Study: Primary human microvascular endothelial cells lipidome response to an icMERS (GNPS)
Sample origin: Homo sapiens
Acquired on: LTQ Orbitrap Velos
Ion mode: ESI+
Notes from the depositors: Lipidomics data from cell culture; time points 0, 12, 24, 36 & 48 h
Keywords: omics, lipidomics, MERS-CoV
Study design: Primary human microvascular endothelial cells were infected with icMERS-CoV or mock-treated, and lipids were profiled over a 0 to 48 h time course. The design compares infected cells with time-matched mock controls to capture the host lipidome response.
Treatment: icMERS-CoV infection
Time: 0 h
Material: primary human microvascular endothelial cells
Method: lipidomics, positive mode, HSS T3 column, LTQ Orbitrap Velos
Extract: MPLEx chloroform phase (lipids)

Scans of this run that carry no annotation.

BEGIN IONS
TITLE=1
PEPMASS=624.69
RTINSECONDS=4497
300.325 9
301.328 14
302.331 7
329.358 4
338.377 49
339.380 100
340.384 57
409.458 5
410.463 3
451.504 5
452.509 4
493.550 7
494.555 13
535.599 5
536.602 11
END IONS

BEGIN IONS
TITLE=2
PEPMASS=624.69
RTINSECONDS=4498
300.353 52
301.348 100
302.337 44
329.402 4
338.421 8
339.419 18
536.727 6
END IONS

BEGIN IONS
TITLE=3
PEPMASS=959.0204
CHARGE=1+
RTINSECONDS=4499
906.079 13
924.000 100
941.255 9
942.063 25
END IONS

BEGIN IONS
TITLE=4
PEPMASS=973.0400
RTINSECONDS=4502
283.310 3
323.375 3
325.401 3
591.845 3
594.781 4
605.674 3
615.794 3
633.909 3
647.719 3
648.819 6
650.906 7
664.877 21
673.758 6
704.879 11
762.822 4
801.196 4
817.784 4
858.983 3
860.036 6
888.013 5
899.489 6
913.177 7
915.068 4
917.082 7
920.194 12
927.190 6
929.500 4
931.254 6
937.081 12
938.103 43
939.224 4
941.402 4
942.950 3
954.527 5
955.160 100
956.129 55
END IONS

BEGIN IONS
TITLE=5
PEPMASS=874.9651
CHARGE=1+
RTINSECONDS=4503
342.317 4
575.609 13
577.682 5
578.681 3
601.636 6
603.670 3
689.798 5
839.999 7
856.179 6
857.183 38
858.018 100
END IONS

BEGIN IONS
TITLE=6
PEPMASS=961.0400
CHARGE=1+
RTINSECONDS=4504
661.719 4
687.753 5
908.169 11
926.083 100
943.372 14
944.137 62
END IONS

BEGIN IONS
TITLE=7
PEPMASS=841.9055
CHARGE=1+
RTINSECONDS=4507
337.401 6
365.432 5
407.476 5
421.467 4
435.486 6
449.500 4
463.539 5
491.594 6
505.583 6
517.660 4
519.623 5
533.503 8
547.676 7
559.723 4
561.659 7
575.662 5
589.596 9
603.670 13
617.750 9
631.768 9
645.854 9
655.754 4
656.729 10
659.807 9
673.890 6
687.848 11
701.812 10
715.846 9
729.960 6
744.009 9
757.943 8
771.858 12
785.812 8
813.115 4
815.117 6
823.972 100
END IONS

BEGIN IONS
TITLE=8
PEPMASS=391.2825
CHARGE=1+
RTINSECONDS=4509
113.120 35
149.060 100
167.069 20
261.163 15
279.203 94
END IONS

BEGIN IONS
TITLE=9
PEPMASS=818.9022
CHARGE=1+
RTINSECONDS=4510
356.436 8
801.108 22
802.004 100
END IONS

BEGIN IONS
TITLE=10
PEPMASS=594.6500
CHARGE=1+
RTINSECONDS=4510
282.315 16
520.580 10
538.590 100
END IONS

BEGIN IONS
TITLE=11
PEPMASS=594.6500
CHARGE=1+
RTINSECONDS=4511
300.332 4
356.423 48
520.635 6
538.646 100
END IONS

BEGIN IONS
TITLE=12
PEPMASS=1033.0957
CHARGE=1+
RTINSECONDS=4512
605.559 9
607.569 9
618.590 14
619.725 15
633.656 7
634.723 11
647.932 7
649.730 11
663.731 7
703.704 12
705.810 9
717.777 9
718.667 10
730.740 9
731.750 53
732.982 15
733.715 37
745.105 10
771.853 8
773.868 9
908.123 7
926.001 10
942.060 11
950.003 19
962.163 9
963.023 8
968.155 12
969.970 18
976.999 18
980.075 22
981.934 8
983.902 12
998.156 33
999.904 30
1014.979 100
1016.136 53
END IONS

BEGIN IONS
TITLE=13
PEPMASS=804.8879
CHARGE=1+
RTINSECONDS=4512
184.073 4
272.294 8
282.315 13
296.330 30
300.325 100
301.328 8
328.357 6
356.388 4
786.876 9
804.888 46
END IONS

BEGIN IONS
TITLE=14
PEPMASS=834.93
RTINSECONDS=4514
184.127 16
185.035 4
203.136 3
300.296 5
328.321 5
340.378 4
356.423 35
361.348 4
507.557 5
509.491 4
535.591 15
537.544 5
538.635 6
549.548 4
553.638 10
563.577 27
575.584 3
576.617 15
581.076 4
592.592 5
638.814 20
648.634 5
650.506 5
662.830 10
680.740 77
693.305 6
737.830 4
744.908 4
774.778 4
776.796 4
780.125 3
799.720 11
802.814 5
807.854 4
816.811 61
817.955 100
END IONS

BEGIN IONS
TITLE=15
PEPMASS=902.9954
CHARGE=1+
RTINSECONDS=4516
603.578 18
868.043 3
884.531 11
885.871 100
END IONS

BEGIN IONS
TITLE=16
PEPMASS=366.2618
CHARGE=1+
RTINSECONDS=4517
95.089 6
113.114 7
137.146 7
142.093 4
185.181 5
225.217 3
255.118 7
258.271 4
267.024 5
278.320 4
281.815 5
292.309 3
293.359 5
306.020 7
308.009 9
309.124 100
311.209 22
321.400 10
322.382 15
330.306 9
331.354 21
333.125 6
335.305 4
338.273 8
340.140 26
348.371 70
349.309 55
350.126 10
END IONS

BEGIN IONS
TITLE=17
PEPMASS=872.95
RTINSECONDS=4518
575.561 8
599.620 4
687.608 9
775.040 9
799.044 3
836.959 5
838.098 17
855.009 65
855.998 100
856.651 4
END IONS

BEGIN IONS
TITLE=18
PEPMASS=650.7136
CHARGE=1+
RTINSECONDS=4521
282.317 3
300.340 8
328.366 100
338.368 4
370.396 16
408.443 3
412.438 25
454.521 19
496.558 16
594.667 5
END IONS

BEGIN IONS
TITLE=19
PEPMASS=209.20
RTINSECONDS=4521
139.124 12
149.026 100
167.009 62
190.105 4
191.096 82
206.261 5
END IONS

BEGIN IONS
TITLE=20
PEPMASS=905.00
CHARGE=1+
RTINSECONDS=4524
577.592 6
603.602 8
604.763 4
605.678 23
631.765 3
887.109 26
888.057 100
END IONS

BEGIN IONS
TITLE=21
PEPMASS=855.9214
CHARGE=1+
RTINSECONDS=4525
253.169 5
309.314 4
337.314 5
351.363 4
421.461 6
435.439 4
449.505 6
463.541 5
477.480 6
505.596 5
519.538 8
533.539 5
547.669 6
558.748 4
559.706 4
561.709 8
575.609 7
587.716 4
589.774 4
603.600 8
617.621 8
631.645 7
645.667 8
659.684 9
673.698 7
687.894 8
701.747 6
715.782 8
729.897 7
743.887 7
757.879 8
771.959 9
785.950 10
799.964 11
829.091 6
837.929 100
END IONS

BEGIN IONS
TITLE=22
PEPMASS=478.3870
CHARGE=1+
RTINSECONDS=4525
102.127 100
103.130 23
125.003 8
167.993 87
195.896 10
238.031 9
268.304 8
334.949 8
360.843 9
375.274 7
419.851 28
422.471 8
436.848 8
END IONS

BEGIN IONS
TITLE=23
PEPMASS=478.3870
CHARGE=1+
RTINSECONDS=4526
133.102 4
137.082 4
165.174 6
168.040 9
177.179 3
250.244 3
282.257 3
283.314 4
293.212 5
295.115 4
344.802 7
352.282 5
365.164 4
374.451 4
376.357 3
379.453 3
392.365 6
394.368 3
396.361 5
397.332 7
403.374 7
404.371 5
417.259 3
418.374 11
419.258 4
421.281 12
422.332 14
423.338 4
433.363 7
434.376 7
442.850 6
443.683 9
446.242 11
460.368 100
461.452 58
474.066 3
END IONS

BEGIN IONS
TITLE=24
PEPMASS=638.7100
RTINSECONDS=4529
358.424 100
619.774 6
620.792 9
END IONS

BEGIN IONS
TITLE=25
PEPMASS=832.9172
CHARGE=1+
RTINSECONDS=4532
183.989 33
356.338 12
786.998 8
800.941 4
814.992 36
815.924 100
END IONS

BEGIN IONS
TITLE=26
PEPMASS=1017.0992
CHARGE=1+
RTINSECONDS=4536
605.773 4
607.512 4
687.741 4
688.899 3
715.865 6
717.912 7
762.023 3
938.092 4
941.190 3
954.180 3
957.271 4
964.271 19
981.291 6
982.201 41
993.929 5
998.612 5
999.383 69
1000.231 100
END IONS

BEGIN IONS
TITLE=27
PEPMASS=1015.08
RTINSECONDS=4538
408.298 4
451.441 4
465.503 4
493.599 3
521.548 7
577.882 4
587.799 4
603.609 6
645.663 4
646.760 9
659.645 10
687.779 17
690.911 4
692.793 5
704.784 5
715.758 15
717.884 5
745.867 6
843.146 3
902.241 15
921.930 6
940.993 13
942.109 4
955.066 4
959.072 7
961.645 6
962.343 9
969.324 7
973.202 5
979.210 19
980.205 100
981.202 17
987.209 5
994.901 4
997.111 94
998.187 93
END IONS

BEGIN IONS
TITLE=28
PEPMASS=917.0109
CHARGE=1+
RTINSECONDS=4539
881.381 4
882.140 9
899.084 28
900.092 100
END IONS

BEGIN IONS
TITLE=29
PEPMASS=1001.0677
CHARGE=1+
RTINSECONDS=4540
927.247 11
948.128 11
965.046 6
966.195 100
983.222 20
984.229 27
END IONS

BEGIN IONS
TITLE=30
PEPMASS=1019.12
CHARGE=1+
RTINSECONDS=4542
605.645 6
691.813 3
717.696 6
719.829 9
745.768 5
747.800 7
962.971 3
964.025 5
983.134 9
984.160 12
1001.098 100
1002.173 12
END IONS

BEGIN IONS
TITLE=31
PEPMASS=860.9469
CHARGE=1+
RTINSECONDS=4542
97.101 3
124.999 3
184.073 100
300.325 6
356.387 12
860.959 18
END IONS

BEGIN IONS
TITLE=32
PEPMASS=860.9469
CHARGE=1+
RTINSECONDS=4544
184.019 5
814.975 4
842.088 3
843.182 20
843.959 100
END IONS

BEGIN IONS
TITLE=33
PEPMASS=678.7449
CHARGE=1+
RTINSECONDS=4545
272.305 80
300.349 100
310.359 17
338.417 10
524.664 4
548.688 6
590.743 5
660.934 9
661.734 8
END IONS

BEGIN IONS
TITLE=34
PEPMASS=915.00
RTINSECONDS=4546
578.759 5
646.782 3
816.949 15
830.924 5
857.123 4
858.934 4
873.138 4
878.971 4
880.036 19
885.175 5
886.140 3
897.020 55
898.017 100
898.670 3
END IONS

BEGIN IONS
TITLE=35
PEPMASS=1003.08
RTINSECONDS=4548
703.737 3
929.359 5
947.109 4
950.148 11
968.092 85
968.849 3
971.221 5
985.244 19
986.151 100
END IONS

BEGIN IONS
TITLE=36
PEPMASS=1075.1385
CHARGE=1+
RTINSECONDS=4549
630.698 7
661.664 12
662.700 27
663.688 18
689.959 7
690.844 23
691.662 21
718.967 9
775.710 8
800.015 6
800.908 9
802.005 21
823.177 7
886.840 6
908.086 11
987.353 15
991.336 6
992.174 10
997.972 20
1001.210 7
1002.361 8
1004.337 21
1006.198 6
1010.103 28
1012.227 42
1019.142 10
1020.164 19
1022.199 30
1024.269 7
1026.272 14
1027.365 14
1028.033 67
1039.247 17
1040.206 45
1057.252 100
1058.308 29
END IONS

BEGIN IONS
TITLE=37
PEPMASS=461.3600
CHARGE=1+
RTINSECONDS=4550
99.121 37
141.122 73
149.013 14
155.085 54
289.147 100
303.260 78
307.153 36
321.192 20
425.514 3
443.503 13
444.376 10
END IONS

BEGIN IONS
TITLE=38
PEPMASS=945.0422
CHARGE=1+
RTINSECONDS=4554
910.003 6
925.988 6
927.115 29
928.026 100
945.052 24
END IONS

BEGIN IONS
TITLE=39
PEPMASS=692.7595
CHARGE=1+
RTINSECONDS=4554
272.294 1
282.315 12
286.310 3
300.326 2
328.357 2
338.377 2
352.393 6
356.388 1
370.404 3
380.424 5
384.419 1
408.455 1
412.450 1
436.486 1
454.497 2
496.545 1
520.579 1
538.590 1
604.674 1
674.751 6
675.756 2
692.762 100
END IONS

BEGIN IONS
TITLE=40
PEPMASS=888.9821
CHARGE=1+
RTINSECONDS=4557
300.295 9
356.382 3
855.081 5
856.918 3
871.045 25
871.978 100
END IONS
